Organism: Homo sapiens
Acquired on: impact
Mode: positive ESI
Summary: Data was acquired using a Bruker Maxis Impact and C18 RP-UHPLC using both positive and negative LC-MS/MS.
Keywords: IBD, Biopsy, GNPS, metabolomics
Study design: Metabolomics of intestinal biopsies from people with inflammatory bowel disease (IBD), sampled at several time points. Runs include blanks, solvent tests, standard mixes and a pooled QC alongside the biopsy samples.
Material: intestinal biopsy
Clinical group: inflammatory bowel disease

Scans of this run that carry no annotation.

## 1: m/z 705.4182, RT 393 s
85.103|14;89.061|20;
122.058|19;133.083|72;
144.074|35;165.090|14;
166.089|21;177.110|31;
188.101|20;247.204|20;
254.142|15;291.229|21;
407.198|28;435.214|15;
451.227|22;495.256|15;
643.999|15;702.402|46;
702.908|32;703.414|16;
705.413|999

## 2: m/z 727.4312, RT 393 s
89.059|56;121.063|31;
133.085|78;144.077|67;
247.202|59;291.226|41;
407.201|25;661.390|28;
724.421|38;724.925|31;
725.425|31;727.426|999

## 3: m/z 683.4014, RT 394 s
89.058|35;121.059|32;
124.078|26;133.085|83;
144.077|36;247.202|45;
291.230|49;680.391|55;
680.896|60;683.401|999

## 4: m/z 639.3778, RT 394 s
89.059|27;121.063|33;
133.081|77;144.075|66;
166.091|39;177.109|41;
247.203|65;407.196|48;
495.242|29;636.367|97;
637.369|24;639.374|999

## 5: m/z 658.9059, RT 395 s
89.059|768;133.085|829;
144.076|999;146.090|461;
177.108|549;247.206|873;
291.228|895

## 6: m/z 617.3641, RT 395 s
89.059|44;133.086|66;
204.971|51;247.199|40;
247.930|50;289.940|71;
291.937|44;331.951|166;
351.959|48;352.942|41;
353.946|42;373.960|42;
393.964|172;413.968|126;
415.968|155;455.982|183;
457.979|62;475.987|211;
477.982|382;539.999|999;
558.006|331;614.351|116;
617.362|999

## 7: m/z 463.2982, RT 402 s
118.920|18;150.945|60;
168.955|137;186.967|43;
204.974|56;224.976|25;
331.211|24;377.191|19;
433.193|20;449.196|46;
463.296|999

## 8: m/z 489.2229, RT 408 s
136.928|99;150.945|605;
154.939|96;168.955|999;
186.967|555;192.957|76;
204.977|475;206.971|229;
210.966|57;223.983|60;
224.981|396;228.978|99;
233.987|61;242.990|466;
304.884|72;321.206|96;
339.214|445;340.215|75;
340.897|66;354.909|63;
357.224|96;392.930|69;
415.188|95;433.197|268;
434.197|86;447.207|66;
451.211|88;457.201|128;
471.216|163;473.210|97;
475.207|595;476.208|127;
480.217|64;486.338|108;
487.352|72;489.221|338

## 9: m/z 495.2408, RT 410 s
124.938|67;156.963|417;
184.073|126;212.986|51;
229.001|65;230.998|125;
249.008|123;463.218|489;
464.220|104;495.239|999

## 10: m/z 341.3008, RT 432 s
71.951|708;109.100|700;
128.985|999;185.047|683;
201.044|783;223.063|933;
241.075|924;251.091|649;
341.300|899

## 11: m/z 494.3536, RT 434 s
150.945|210;156.960|196;
168.956|145;184.070|113;
186.966|242;204.975|153;
224.986|69;242.992|53;
322.344|999;323.346|248;
340.354|272;341.236|60;
420.323|75;451.203|64;
453.222|55;465.229|261;
477.223|117;491.244|60;
494.357|109

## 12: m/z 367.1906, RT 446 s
110.975|29;169.018|31;
187.025|30;188.031|34;
191.035|26;197.044|33;
227.059|31;237.077|45;
367.190|999

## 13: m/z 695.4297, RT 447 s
343.194|213;361.200|47;
367.190|999;368.193|263

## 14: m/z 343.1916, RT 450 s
151.007|22;183.033|27;
193.052|25;201.045|27;
229.074|28;281.101|31;
337.202|39;341.301|30;
343.190|999

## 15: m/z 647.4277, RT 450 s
343.190|999;344.193|229;
349.208|78;361.202|264;
362.202|59

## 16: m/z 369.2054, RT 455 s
229.069|47;279.124|28;
369.205|999

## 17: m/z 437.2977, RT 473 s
112.998|999;169.024|767;
321.210|64;339.215|108;
357.230|52

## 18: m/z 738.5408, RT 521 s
184.072|100;484.300|19;
558.489|13;735.565|17;
738.539|999

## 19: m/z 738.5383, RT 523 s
184.072|211;738.541|999

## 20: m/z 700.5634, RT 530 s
184.071|999;185.074|57;
252.265|99;253.271|55;
264.266|919;265.267|144;
282.276|128;502.491|82;
520.499|107;521.509|49;
682.551|88

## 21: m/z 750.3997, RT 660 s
709.372|999;710.375|518;
711.371|532;712.375|203

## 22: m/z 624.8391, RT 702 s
158.962|53;216.919|70;
226.948|51;393.967|42;
477.982|47;540.002|106;
622.021|999;623.026|152

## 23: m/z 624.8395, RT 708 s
158.961|53;216.921|59;
226.949|114;540.001|76;
558.005|50;622.020|999;
623.022|176

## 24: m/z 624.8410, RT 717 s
158.964|52;216.921|73;
226.949|52;540.000|106;
558.010|46;622.023|999;
623.023|172
